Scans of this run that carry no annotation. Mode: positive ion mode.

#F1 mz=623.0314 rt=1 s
623.032 100
540.001 86
477.987 38
455.987 35
475.988 35
413.979 25
415.975 24
393.973 24
558.023 21
204.973 13
245.944 13
351.958 13
352.011 12
214.912 11
314.976 11
541.014 11
353.959 11
602.020 11
349.959 11
388.444 11
457.980 11
310.039 10
191.967 10
454.768 10
511.793 10
286.935 10
336.963 10
539.219 10

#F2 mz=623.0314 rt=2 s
623.033 100
540.006 69
475.999 21
558.020 20
455.983 19
477.992 17
559.016 14
415.965 14
373.961 12
270.982 11
523.453 10
371.971 10
413.976 9
393.968 9
521.808 8
601.486 8
395.954 8
344.075 7
536.426 7
620.833 7
350.938 7
541.023 7
351.959 7
125.992 7
352.956 7
248.982 6
311.947 6
352.011 6

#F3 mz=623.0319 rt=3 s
623.032 100
540.008 84
558.016 40
477.994 30
393.970 26
475.991 22
415.975 20
413.975 20
455.991 17
245.933 16
349.968 16
331.947 14
333.952 12
559.009 12
435.980 11
351.967 10
414.961 10
268.983 9
541.004 9
289.950 9
373.961 9
249.992 8
282.764 8
292.930 8
364.393 8
269.933 8
424.947 8
291.940 8

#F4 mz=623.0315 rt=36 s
623.031 100
540.005 92
477.992 40
204.973 25
558.021 23
289.942 22
331.951 22
393.966 20
475.999 19
559.026 17
582.158 16
415.974 16
541.012 16
309.945 15
517.281 15
351.966 15
312.023 15
539.801 14
553.343 14
621.497 14
125.987 13
232.079 13
270.910 13
212.920 13
306.845 13
455.980 13
453.933 12
291.944 12

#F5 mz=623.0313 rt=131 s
540.007 100
623.027 82
477.988 39
475.991 38
558.014 23
455.987 21
415.972 20
269.930 16
349.959 16
287.953 16
478.987 15
191.957 15
542.020 15
351.960 14
331.953 13
285.949 13
292.926 13
204.034 12
373.956 12
457.978 12
354.002 12
352.967 12
335.945 11
466.904 11
322.850 11
436.976 11
539.866 11
310.995 11

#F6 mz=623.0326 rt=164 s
540.005 100
623.034 77
477.986 55
415.967 33
393.969 31
186.969 23
331.954 20
455.987 20
457.996 18
476.027 18
413.972 18
260.086 15
541.008 15
475.988 14
396.973 14
313.053 14
369.232 14
290.105 14
492.807 14
558.019 14
311.941 13
246.144 13
311.998 13
346.077 13
167.073 12
478.183 12
168.003 12
336.952 12

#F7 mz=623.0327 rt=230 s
540.007 100
623.031 94
477.989 56
558.013 43
455.985 39
383.228 31
541.009 30
478.984 29
320.136 27
286.173 26
304.100 22
391.974 21
235.103 21
288.995 20
405.212 19
86.106 18
239.109 18
415.969 18
250.976 18
140.076 17
269.143 17
512.973 17
373.975 17
465.363 17
229.121 17
315.012 17
386.773 16
363.111 16

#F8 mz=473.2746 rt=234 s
229.155 100
217.133 33
120.083 22
183.151 16
230.160 13
377.221 12
295.202 12
98.059 11
106.073 11
305.036 10
85.048 10
272.168 9
323.107 9
202.111 9
201.121 9
254.103 9
141.098 8
287.051 8
218.131 8
256.858 8
215.145 8
219.137 8
376.216 8
166.088 8
368.178 8
253.110 7
293.176 7
268.954 7

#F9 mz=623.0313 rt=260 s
540.007 100
623.032 67
477.986 43
413.971 40
455.983 39
475.992 34
351.953 21
285.955 21
329.955 18
349.968 18
208.968 18
331.954 18
183.155 17
558.014 17
595.073 15
115.038 14
347.061 14
327.960 13
411.980 13
289.942 13
245.943 12
353.957 12
109.102 12
213.086 12
221.930 12
376.822 12
380.190 12
463.294 12

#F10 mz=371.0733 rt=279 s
146.026 100
101.029 26
100.023 18
169.135 14
224.142 14
203.144 14
182.155 13
130.049 13
206.921 12
153.002 11
174.099 11
287.109 11
75.011 11
246.982 11
61.919 11
121.063 10
257.107 10
171.077 10
178.135 10
241.037 10
94.064 10
111.081 10
148.019 10
185.021 10
215.052 10
133.109 9
285.179 9
178.074 9

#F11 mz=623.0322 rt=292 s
623.031 100
540.005 57
477.987 34
455.987 32
558.009 26
415.974 24
290.006 18
413.977 17
331.949 17
247.934 16
475.988 16
351.962 14
393.966 14
476.995 13
329.957 12
247.984 12
412.896 11
311.978 10
189.958 10
274.932 10
336.944 10
125.991 10
329.766 10
456.024 10
213.083 9
251.957 9
396.949 9
205.075 9

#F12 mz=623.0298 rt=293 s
540.011 100
623.035 91
393.973 46
558.018 36
477.988 36
415.974 35
475.991 33
413.985 33
455.981 31
457.975 22
333.948 18
373.972 18
559.029 16
541.005 15
233.092 14
161.102 14
478.060 14
125.996 14
233.189 14
465.243 14
333.160 13
477.860 13
289.940 13
493.985 13
131.000 13
376.139 13
306.758 12
476.297 12

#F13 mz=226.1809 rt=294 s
179.060 100
184.076 29
153.051 19
207.060 18
128.048 15
171.062 15
180.063 14
111.091 13
178.034 13
168.083 12
152.046 12
177.041 11
67.966 11
165.073 11
181.060 11
129.044 10
144.047 10
170.064 10
135.873 8
154.056 8
167.073 7
123.117 7

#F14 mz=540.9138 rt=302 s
354.947 100
379.033 89
381.028 77
352.947 69
538.925 42
540.914 41
382.032 34
210.066 34
152.999 32
353.952 31
200.953 22
355.951 22
343.221 18
168.010 17
379.086 16
290.975 16
459.944 15
167.019 15
181.068 15
229.148 14
353.995 14
380.029 14
182.072 14
202.954 14
209.063 13
273.958 13
315.064 13
333.084 13

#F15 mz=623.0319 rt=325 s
623.034 100
540.015 79
351.956 30
413.974 28
477.991 25
558.018 18
475.990 18
391.978 16
266.982 15
336.110 15
336.943 14
416.998 14
127.002 13
138.996 13
149.061 13
143.013 13
246.921 13
226.003 13
279.753 13
393.963 13
487.087 13
172.082 12
175.078 12
270.920 12
118.001 12
89.065 11
374.980 11
512.505 11

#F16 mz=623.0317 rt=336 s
621.417 100
623.035 87
540.007 74
457.980 36
415.976 27
331.954 24
541.004 22
300.906 21
455.984 21
410.400 21
475.993 21
155.077 20
594.991 20
393.977 20
477.991 20
478.474 20
282.273 19
468.843 19
185.005 19
497.065 19
540.102 18
351.955 18
621.511 18
107.973 18
416.974 18
494.011 17
499.075 17
547.491 17

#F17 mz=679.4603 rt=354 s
679.462 100
149.018 11
315.156 10
251.008 9
129.105 9
337.164 9
409.128 8
359.096 8
343.976 8
591.089 8
260.208 8
93.944 7
356.956 7
129.060 7
433.832 7
563.381 7
366.175 7
145.098 7
325.115 7
412.900 7
269.101 6
351.244 6
617.174 6
117.093 6
481.832 6
519.137 6
330.857 6
437.206 6

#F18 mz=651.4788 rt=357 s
337.234 100
338.237 28
335.218 12
319.224 7

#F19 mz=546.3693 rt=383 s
546.364 100
503.325 77
177.054 53
333.193 42
337.277 42
110.071 41
302.857 41
234.874 34
403.219 34
474.971 34
169.997 31
253.154 31
272.270 31
332.134 31
531.071 31
291.155 31
473.175 31
493.217 31
419.966 30
464.382 30
374.195 29
398.808 29
544.235 29
474.183 29
135.079 28
312.143 28
333.240 28
457.345 28

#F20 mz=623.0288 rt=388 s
623.033 100
540.003 98
558.018 77
477.988 52
323.161 41
413.977 30
415.969 30
621.417 28
224.091 22
475.990 22
559.036 20
540.997 18
270.982 18
294.246 18
301.170 18
309.955 17
362.759 17
416.953 17
456.988 17
540.171 17
123.994 16
571.393 16
345.197 16
282.286 16
386.921 16
104.110 16
320.191 16
395.987 16

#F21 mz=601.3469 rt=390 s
323.160 100
324.164 17
322.270 11
325.171 5
323.203 4

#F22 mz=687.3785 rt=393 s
409.188 100
353.160 35
335.145 27
410.197 21
549.487 16
354.160 14
685.415 13
228.153 12
375.207 12
317.143 12
456.032 12
605.305 11
125.003 11
365.190 11
313.257 11
117.096 11
322.279 11
280.272 10
358.162 10
338.201 10
663.331 10
308.288 10
481.208 10
630.145 10
643.332 10
383.733 9
318.238 9
359.035 9

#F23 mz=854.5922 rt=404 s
854.592 100
356.058 34
524.283 31
410.025 31
611.218 30
773.055 30
808.697 30
497.283 28
502.157 27
138.055 25
540.240 25
613.072 25
519.003 24
848.879 24
342.139 24
274.960 23
519.318 23
797.077 23
475.998 23
582.254 23
760.502 22
714.910 22
735.077 22
164.014 21
475.205 21
583.046 20
447.128 20
435.253 20

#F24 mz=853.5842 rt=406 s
853.586 100
613.819 15
118.100 15
120.964 14
583.251 14
294.222 14
459.247 13
536.241 13
140.071 13
455.001 13
117.089 12
482.045 12
599.506 12
789.032 12
685.027 12
743.031 12
741.563 11
296.936 11
339.288 11
524.268 11
416.230 10
739.524 10
258.872 10
534.948 10
719.028 9
394.472 9
506.303 9
615.307 9

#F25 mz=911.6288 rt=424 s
911.629 100
117.094 24
723.494 19
873.034 19
468.199 18
384.229 18
175.130 18
118.105 17
524.173 17
313.363 16
173.122 16
234.180 16
357.174 16
476.915 16
291.000 15
517.314 15
529.351 15
268.961 15
267.968 15
292.215 14
465.283 14
473.275 14
505.282 14
408.357 13
511.170 13
263.125 13
909.710 13
538.279 13

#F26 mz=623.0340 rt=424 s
540.006 100
623.030 97
558.016 58
393.975 37
477.989 37
413.986 26
341.303 21
475.993 21
478.985 20
415.978 19
283.025 18
284.029 17
290.923 16
621.400 16
559.034 16
208.966 16
355.253 16
457.981 16
264.271 15
573.463 15
89.118 15
246.925 15
341.338 15
396.953 15
415.243 14
541.007 14
585.344 14
183.069 14

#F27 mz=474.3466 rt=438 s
117.091 100
108.086 64
175.136 37
79.062 36
140.068 34
124.943 34
372.999 34
261.148 33
186.174 32
303.126 32
201.075 32
471.359 32
265.137 31
115.075 31
233.192 31
367.251 30
378.115 30
435.169 30
139.113 29
380.977 28
181.121 28
357.144 28
165.031 27
275.131 27
301.215 27
101.098 26
227.088 25
282.175 25

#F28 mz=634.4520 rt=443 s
341.205 100
319.226 38
337.232 30
342.215 24
291.230 21
320.218 20
371.206 19
576.364 17
133.086 17
337.094 16
165.095 15
340.192 14
419.176 14
487.595 14
131.075 14
573.365 14
461.170 14
184.073 13
353.187 13
340.702 13
264.280 13
277.159 13
242.282 13
313.176 13
270.884 12
277.185 12
400.242 12
502.241 12

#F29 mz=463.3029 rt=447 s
463.302 100
247.196 12
320.999 12
98.059 12
272.147 12
237.126 12
185.043 12
93.073 12
393.242 12
123.114 11
207.087 11
259.180 11
175.120 10
377.188 10
266.106 10
384.278 10
461.324 10
268.908 9
171.067 9
126.054 9
188.160 9
460.816 9
148.051 9
337.169 9
139.069 8
199.090 8
417.363 8
141.122 8

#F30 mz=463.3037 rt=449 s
463.301 100
169.086 14
269.153 13
435.125 12
107.089 12
191.012 11
135.107 11
173.132 11
199.089 11
216.176 11
419.238 11
102.086 11
91.120 10
186.085 10
341.209 10
461.354 10
165.091 9
291.192 9
164.922 9
396.763 9
184.071 9
302.989 9
299.122 9
458.971 9
212.129 8
293.180 8
358.275 8
319.189 8

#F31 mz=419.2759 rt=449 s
419.278 100
289.012 41
307.025 28
308.024 22
146.060 21
215.090 17
85.080 17
292.990 17
129.051 15
263.938 14
368.174 14
141.066 13
290.023 13
202.117 13
140.069 13
334.985 13
112.055 12
199.093 12
305.028 12
341.231 12
337.325 12
347.099 12
265.270 12
201.107 12
381.296 11
187.942 11
229.010 11
116.997 11

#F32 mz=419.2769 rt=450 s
419.275 100
320.998 44
289.011 30
307.022 26
294.011 19
332.985 18
294.939 16
319.025 16
160.959 16
287.026 15
335.006 15
117.059 14
293.003 14
325.172 14
171.067 14
225.122 14
290.005 13
201.967 13
319.002 13
319.228 13
308.983 12
299.999 12
187.983 12
361.190 12
131.089 12
285.229 12
291.158 12
371.217 12

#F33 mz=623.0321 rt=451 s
623.035 100
319.227 72
540.014 63
558.016 44
477.989 42
320.232 39
475.993 38
331.220 37
245.985 31
558.053 31
189.094 30
283.021 29
621.344 29
329.954 27
327.284 26
372.163 26
504.316 26
326.033 25
131.085 24
229.175 24
565.307 24
149.054 22
269.147 22
286.012 22
168.970 22
323.193 22
341.206 22
484.056 22

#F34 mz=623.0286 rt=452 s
623.029 100
319.223 92
540.005 71
619.439 43
558.025 36
620.439 33
477.986 33
320.227 32
541.017 31
373.972 31
207.053 28
331.959 28
266.925 26
415.975 26
540.107 26
310.304 25
187.158 24
209.132 24
365.201 24
619.356 23
264.269 23
274.933 23
393.168 23
282.272 22
503.066 22
554.883 22
316.202 22
290.189 21

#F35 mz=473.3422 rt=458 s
473.344 100
173.134 14
119.094 10
363.130 9
165.016 9
430.389 9
209.077 8
254.170 8
232.134 7
151.053 7
252.266 7
177.093 7
171.100 7
219.146 7
414.257 7
139.070 6
174.138 6
218.133 6
236.164 6
135.116 6
140.069 6
213.077 6
235.151 6
321.173 6
364.806 6
181.142 6
124.996 6
250.964 6

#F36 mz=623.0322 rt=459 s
623.030 100
523.359 23
619.439 22
620.454 22
621.336 20
617.865 14
144.075 13
621.406 13
540.005 12
543.460 12
323.178 12
362.240 11
541.442 11
195.094 11
341.205 11
602.706 11
201.168 11
320.152 11
320.219 11
488.329 11
324.264 10
413.219 10
525.310 10
167.071 10
323.254 10
620.831 10
240.960 9
368.777 9

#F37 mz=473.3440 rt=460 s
473.343 100
253.185 12
236.161 11
139.052 10
195.064 10
338.767 9
165.126 9
100.044 9
175.041 9
231.144 8
261.158 8
93.073 8
190.150 8
315.195 8
335.985 8
155.012 8
211.059 7
432.342 7
133.100 7
218.147 7
463.371 7
197.972 6
163.038 6
217.126 6
213.085 6
242.208 6
288.150 6
303.137 6

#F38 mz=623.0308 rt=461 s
540.005 100
623.032 72
619.445 55
477.987 55
558.017 47
351.020 38
541.023 37
620.435 30
621.473 28
264.269 25
308.298 23
304.235 22
323.282 22
352.963 22
274.930 21
230.049 21
289.952 20
325.196 20
340.358 19
168.002 19
375.957 19
385.175 19
415.197 19
541.073 19
581.299 19
475.989 18
479.813 18
103.006 18

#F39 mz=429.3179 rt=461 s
429.318 100
309.285 4
369.197 3
218.203 3
175.089 3
189.022 3
339.211 3
107.050 3
123.116 3
139.045 3
410.309 3
327.070 3
334.155 3
121.104 3
389.145 3
341.198 3
281.221 3
144.087 2
165.090 2
172.965 2
138.088 2
145.062 2
307.130 2
303.054 2
178.121 2
197.084 2
258.141 2
133.100 2

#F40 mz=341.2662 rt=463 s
341.266 100
84.084 14
241.059 13
137.062 13
137.101 12
240.228 12
262.248 12
93.070 11
107.093 11
147.051 11
95.086 11
264.272 11
83.087 11
117.072 10
50.065 10
244.174 9
129.076 9
200.104 9
159.140 9
283.272 8
199.188 7
175.060 5

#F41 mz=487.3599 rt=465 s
487.360 100
211.108 15
410.351 15
206.113 15
193.094 14
177.091 13
175.070 13
389.204 13
393.069 13
123.046 12
483.378 12
453.264 12
257.120 11
273.123 11
394.165 11
188.146 11
238.120 11
80.949 10
107.085 10
193.126 10
375.195 10
221.110 10
253.135 10
259.170 10
283.265 10
303.037 10
479.174 10
184.076 9

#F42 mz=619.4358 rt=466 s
321.241 100
619.444 74
343.224 40
540.011 34
541.003 33
477.982 31
322.247 28
561.326 27
455.989 26
557.175 26
343.180 25
155.104 24
484.261 24
144.051 24
450.252 24
376.242 23
177.896 23
260.166 23
282.132 23
329.957 23
539.533 23
301.006 22
373.968 22
104.110 22
322.033 22
321.198 22
456.924 22
347.158 21

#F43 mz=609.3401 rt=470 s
609.342 100
184.073 11
343.232 10
235.172 10
245.097 8
221.122 7
345.230 7
282.149 7
339.192 7
164.930 6
185.072 6
269.097 6
311.258 6
84.081 6
362.047 6
403.187 6
495.166 6
336.244 6
463.243 6
361.227 6
343.180 6
259.212 6
409.289 6
472.366 6
123.110 6
607.319 6
213.120 5
321.237 5

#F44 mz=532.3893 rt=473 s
108.086 100
532.391 76
117.093 60
157.125 44
87.046 34
335.231 28
175.137 27
290.216 26
362.248 26
264.165 24
365.190 23
205.143 23
425.312 22
260.295 21
470.316 20
99.082 20
215.165 19
368.277 19
177.083 19
88.048 19
115.080 19
298.091 19
79.066 18
227.148 18
137.110 18
218.156 18
335.159 18
213.146 18

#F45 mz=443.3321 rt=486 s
443.336 100
122.071 18
183.082 12
207.004 11
159.085 10
242.149 10
421.344 10
345.163 10
159.110 10
385.869 10
423.251 9
332.177 9
95.086 9
260.118 9
377.230 9
441.416 9
190.120 8
108.082 8
329.231 8
440.431 8
372.892 8
114.890 7
165.052 7
174.090 7
399.234 7
275.282 7
265.270 6
221.110 6

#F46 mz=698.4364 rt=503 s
698.439 100
638.417 39
184.074 39
309.182 30
639.425 22
444.284 20
166.088 17
299.205 17
104.070 17
335.287 15
374.203 15
367.254 15
641.396 15
695.409 15
455.269 14
319.171 14
448.226 14
477.292 14
351.253 14
366.308 14
680.469 14
472.522 14
217.197 13
239.195 13
523.244 13
362.161 13
369.232 13
587.321 13

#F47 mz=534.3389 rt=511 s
534.338 100
422.214 45
222.106 19
423.216 9
335.215 6
340.760 6
147.121 5
226.104 5
289.075 5
438.006 5
309.077 5
403.282 5
479.281 4
513.386 4
497.246 4
212.969 4
290.215 4
366.201 4
267.107 4
471.420 4
476.296 4
87.045 4
167.029 4
352.664 4
501.533 4
125.105 4
366.146 4
402.747 4

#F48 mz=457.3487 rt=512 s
457.351 100
144.087 6
120.960 6
135.116 5
108.080 4
163.145 4
112.099 4
133.118 4
127.071 4
166.160 4
208.990 4
161.867 4
170.168 4
124.120 4
319.266 4
211.108 4
277.179 4
279.231 4
197.056 4
277.221 4
255.169 4
267.186 4
147.121 4
328.305 3
403.709 3
154.051 3
382.775 3
198.112 3

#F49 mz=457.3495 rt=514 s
457.349 100
107.091 12
251.181 11
95.086 10
89.026 9
113.025 9
135.077 9
391.328 9
260.246 9
315.177 9
197.145 8
203.070 8
289.218 8
441.358 8
106.077 8
177.088 7
97.103 7
190.172 7
341.319 7
182.123 6
183.068 6
157.083 6
289.170 6
455.251 6
171.113 6
411.273 6
188.072 6
325.211 6

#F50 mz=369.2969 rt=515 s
369.296 100
324.333 19
256.298 14
221.225 13
91.054 13
186.989 12
168.141 12
157.093 11
159.120 11
214.122 11
212.989 11
219.134 11
313.292 10
150.136 10
85.074 10
257.151 10
268.270 10
256.199 9
137.138 9
95.088 9
367.110 9
275.121 9
367.322 9
325.326 8
163.150 8
231.084 8
311.304 8
156.172 7

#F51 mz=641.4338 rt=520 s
641.428 100
638.297 27
447.292 25
186.124 24
233.175 23
157.104 23
215.152 22
313.196 21
638.328 21
583.240 20
175.137 18
639.421 17
242.286 17
506.329 17
159.143 16
302.206 16
582.241 16
253.282 16
273.183 15
177.121 14
302.715 14
474.291 13
504.307 13
581.247 13
291.219 13
205.108 13
271.202 12
543.322 12

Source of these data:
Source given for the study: Homo sapiens
Instrument: maXis
Preparation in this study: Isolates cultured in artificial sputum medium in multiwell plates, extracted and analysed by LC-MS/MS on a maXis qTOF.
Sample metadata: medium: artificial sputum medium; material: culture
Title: CF Strains ASM Media
Accession: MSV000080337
